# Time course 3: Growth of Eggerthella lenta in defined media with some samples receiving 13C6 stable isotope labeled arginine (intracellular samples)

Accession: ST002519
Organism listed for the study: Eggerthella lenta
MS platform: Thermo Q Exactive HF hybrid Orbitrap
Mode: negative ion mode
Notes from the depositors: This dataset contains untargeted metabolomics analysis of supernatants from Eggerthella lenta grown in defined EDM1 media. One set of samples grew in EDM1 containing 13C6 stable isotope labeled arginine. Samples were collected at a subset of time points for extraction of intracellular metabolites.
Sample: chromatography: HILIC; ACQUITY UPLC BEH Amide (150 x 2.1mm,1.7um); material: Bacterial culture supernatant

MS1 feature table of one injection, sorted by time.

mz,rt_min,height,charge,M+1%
197.8900,7.55,1.1e4,-,-
112.9992,7.56,4.3e4,-,-
317.8808,7.56,1.4e4,-,-
574.7610,7.56,1.1e4,-,-
87.9254,7.56,7.7e3,-,-
171.9470,7.57,5.4e4,-,-
171.9107,7.57,4.6e4,-,-
353.8964,7.57,3.8e4,-,-
240.8710,7.57,2.8e4,-,-
98.9720,7.57,2.1e4,-,-
257.9137,7.57,2.1e4,-,-
201.9577,7.57,1.8e4,-,-
105.0194,7.57,1.4e4,-,-
248.8875,7.57,1.2e4,-,-
162.8391,7.57,9.8e3,-,-
329.8390,7.60,1.2e4,-,-
208.9350,7.60,8.8e3,-,-
172.9580,7.61,4.0e4,-,-
218.9635,7.61,2.4e4,-,-
119.9470,7.61,2.3e4,-,-
170.9443,7.61,9.7e3,-,-
306.8235,7.61,6.9e3,-,-
375.8783,7.63,2.6e4,-,-
421.8841,7.63,2.0e4,-,-
185.9160,7.63,1.1e4,-,-
123.9020,7.63,7.1e3,-,-
100.9142,7.64,6.2e4,-,-
146.0459,7.64,4.4e4,-,-
252.9036,7.64,2.9e4,-,-
443.8658,7.64,2.5e4,-,-
115.9285,7.64,2.2e4,-,-
116.0374,7.64,1.5e4,-,-
511.8531,7.64,1.2e4,-,-
144.9343,7.64,1.1e4,-,-
196.0229,7.64,1.0e4,-,-
160.0615,7.64,8.7e3,-,-
132.0604,7.64,8.4e3,-,-
73.0295,7.64,6.3e4,-,-
131.0350,7.64,3.5e4,-,-
176.0387,7.64,3.3e4,-,-
112.9800,7.64,1.8e4,-,-
132.0302,7.66,1.9e4,-,-
303.9138,7.66,1.8e4,-,-
103.0231,7.66,8.6e3,-,-
113.0067,7.67,3.6e4,-,-
320.8910,7.67,3.5e4,-,-
98.9069,7.67,2.2e4,-,-
330.8995,7.67,2.1e4,-,-
274.8855,7.67,1.3e4,-,-
183.0824,7.67,1.1e4,-,-
78.9860,7.67,7.1e3,-,-
100.9272,7.68,3.4e4,-,-
371.9015,7.68,3.4e4,-,-
92.0255,7.68,1.7e4,-,-
238.9320,7.68,1.4e4,-,-
374.9069,7.68,1.4e4,-,-
115.9254,7.69,6.2e4,-,-
115.9168,7.69,5.5e4,-,-
410.8606,7.69,2.7e4,-,-
80.9749,7.69,2.7e4,-,-
598.8541,7.69,2.2e4,-,-
306.9194,7.69,1.8e4,-,-
117.0243,7.69,1.5e4,-,-
401.9260,7.69,1.5e4,-,-
116.2730,7.69,1.2e4,-,-
469.9130,7.69,1.0e4,-,-
240.9289,7.69,7.4e3,-,-
588.8986,7.71,5.2e4,-,-
116.9961,7.71,3.4e4,-,-
342.8731,7.71,2.7e4,-,-
464.8794,7.71,2.4e4,-,-
439.8890,7.71,2.4e4,-,-
333.9384,7.71,2.0e4,-,-
398.8869,7.71,1.9e4,-,-
532.8670,7.71,1.8e4,-,-
507.8765,7.71,1.5e4,-,-
173.8837,7.71,1.4e4,-,-
265.9508,7.71,1.4e4,-,-
158.0460,7.71,1.4e4,-,-
478.8487,7.71,1.4e4,-,-
388.8787,7.71,1.3e4,-,-
168.0303,7.71,1.3e4,-,-
666.8409,7.71,1.2e4,-,-
327.9066,7.71,1.1e4,-,-
546.8355,7.71,9.0e3,-,-
332.9224,7.71,7.3e3,-,-
530.8661,7.72,3.5e4,-,-
656.8866,7.72,2.3e4,-,-
600.8549,7.72,1.2e4,-,-
442.8946,7.72,9.1e3,-,-
212.9894,7.72,7.8e3,-,-
462.8788,7.73,6.5e4,-,-
466.8745,7.73,8.9e3,-,-
171.9319,7.74,5.9e4,-,-
130.9365,7.74,2.2e4,-,-
128.0628,7.74,1.6e4,-,-
540.8219,7.74,1.3e4,-,-
116.9442,7.74,1.2e4,-,-
175.9247,7.75,3.2e4,-,-
85.9997,7.75,1.6e4,-,-
